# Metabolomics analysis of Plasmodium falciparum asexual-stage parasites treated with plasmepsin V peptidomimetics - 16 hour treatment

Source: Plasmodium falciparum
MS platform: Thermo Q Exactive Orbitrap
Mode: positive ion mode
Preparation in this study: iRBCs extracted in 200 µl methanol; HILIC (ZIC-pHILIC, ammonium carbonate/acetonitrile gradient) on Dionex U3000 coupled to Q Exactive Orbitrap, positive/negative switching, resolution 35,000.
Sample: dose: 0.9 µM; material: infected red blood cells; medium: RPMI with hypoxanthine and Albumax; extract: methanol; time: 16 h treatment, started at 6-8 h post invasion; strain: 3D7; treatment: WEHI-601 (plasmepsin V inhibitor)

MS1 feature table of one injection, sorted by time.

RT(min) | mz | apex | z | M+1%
11.30 | 705.836 | 1.1e5 | - | -
11.30 | 133.072 | 6.4e4 | - | -
11.30 | 257.151 | 6.1e4 | - | -
11.30 | 937.773 | 5.0e4 | - | -
11.30 | 118.122 | 5.0e4 | - | -
11.30 | 155.054 | 4.7e4 | - | -
11.31 | 186.112 | 1.7e5 | - | -
11.31 | 256.079 | 7.1e4 | - | -
11.31 | 506.873 | 5.9e4 | - | -
11.31 | 289.053 | 3.6e4 | - | -
11.31 | 526.372 | 3.3e4 | - | -
11.33 | 610.864 | 1.2e5 | - | -
11.33 | 212.112 | 9.6e4 | - | -
11.33 | 195.065 | 4.8e4 | - | -
11.33 | 250.051 | 4.6e4 | - | -
11.33 | 196.105 | 3.8e4 | - | -
11.34 | 778.828 | 1.0e5 | - | -
11.34 | 789.818 | 9.3e4 | - | -
11.34 | 1010.766 | 5.2e4 | - | -
11.34 | 332.257 | 4.2e4 | - | -
11.34 | 228.082 | 4.0e4 | - | -
11.36 | 486.867 | 1.3e5 | - | -
11.36 | 212.135 | 5.6e4 | - | -
11.36 | 946.791 | 5.6e4 | - | -
11.36 | 643.416 | 3.5e4 | - | -
11.38 | 252.928 | 1.3e5 | - | -
11.38 | 358.918 | 1.1e5 | - | -
11.38 | 621.855 | 1.0e5 | - | -
11.38 | 251.069 | 9.5e4 | - | -
11.38 | 579.864 | 8.7e4 | - | -
11.38 | 738.810 | 7.0e4 | - | -
11.38 | 130.966 | 6.3e4 | - | -
11.38 | 453.409 | 5.8e4 | - | -
11.38 | 236.180 | 4.7e4 | - | -
11.38 | 466.842 | 4.3e4 | - | -
11.38 | 475.873 | 4.0e4 | - | -
11.39 | 296.918 | 3.0e5 | - | -
11.39 | 526.883 | 2.5e5 | - | -
11.39 | 446.845 | 2.2e5 | - | -
11.39 | 464.882 | 2.1e5 | - | -
11.39 | 548.865 | 2.0e5 | - | -
11.39 | 654.828 | 1.0e5 | - | -
11.39 | 207.105 | 7.9e4 | - | -
11.39 | 251.164 | 7.1e4 | - | -
11.39 | 442.901 | 6.9e4 | - | -
11.39 | 227.199 | 5.9e4 | - | -
11.39 | 787.665 | 4.4e4 | - | -
11.39 | 294.206 | 4.1e4 | - | -
11.39 | 462.850 | 4.0e4 | - | -
11.39 | 185.042 | 4.0e4 | - | -
11.41 | 212.057 | 9.0e4 | - | -
11.41 | 895.783 | 5.2e4 | - | -
11.41 | 280.162 | 3.6e4 | - | -
11.43 | 592.800 | 5.5e4 | - | -
11.44 | 194.084 | 1.0e5 | - | -
11.44 | 212.122 | 8.8e4 | - | -
11.44 | 245.186 | 8.1e4 | - | -
11.44 | 340.315 | 7.5e4 | - | -
11.44 | 559.855 | 4.6e4 | - | -
11.44 | 915.792 | 4.4e4 | - | -
11.44 | 453.429 | 4.3e4 | - | -
11.46 | 380.900 | 1.9e5 | - | -
11.46 | 230.248 | 1.6e5 | - | -
11.46 | 601.847 | 8.5e4 | - | -
11.46 | 218.122 | 6.2e4 | - | -
11.46 | 239.127 | 5.5e4 | - | -
11.46 | 340.190 | 5.5e4 | - | -
11.46 | 435.855 | 3.6e4 | - | -
11.46 | 299.712 | 3.5e4 | - | -
11.47 | 131.118 | 6.2e4 | - | -
11.47 | 268.072 | 5.4e4 | - | -
11.47 | 682.520 | 4.3e4 | - | -
11.47 | 1136.739 | 4.2e4 | - | -
11.47 | 226.180 | 4.2e4 | - | -
11.47 | 308.091 | 3.9e4 | - | -
11.49 | 632.846 | 1.9e5 | - | -
11.49 | 663.847 | 9.9e4 | - | -
11.49 | 552.810 | 9.9e4 | - | -
11.49 | 413.860 | 9.3e4 | - | -
11.49 | 302.564 | 7.1e4 | - | -
11.49 | 643.837 | 6.5e4 | - | -
11.49 | 231.185 | 3.8e4 | - | -
11.51 | 318.899 | 2.9e5 | - | -
11.51 | 380.874 | 2.1e5 | - | -
11.51 | 402.882 | 1.7e5 | - | -
11.51 | 300.204 | 9.7e4 | - | -
11.51 | 236.073 | 7.5e4 | - | -
11.51 | 177.054 | 4.7e4 | - | -
11.51 | 398.884 | 3.7e4 | - | -
11.52 | 127.050 | 6.3e4 | - | -
11.54 | 486.836 | 7.5e4 | - | -
11.54 | 358.892 | 5.7e4 | - | -
11.56 | 508.846 | 6.5e4 | - | -
11.57 | 95.060 | 7.1e4 | - | -
11.57 | 145.047 | 6.2e4 | - | -
11.57 | 654.408 | 4.6e4 | - | -
11.57 | 622.352 | 4.5e4 | - | -
11.57 | 424.023 | 3.9e4 | - | -
11.59 | 158.154 | 5.2e4 | - | -
11.59 | 193.143 | 5.1e4 | - | -
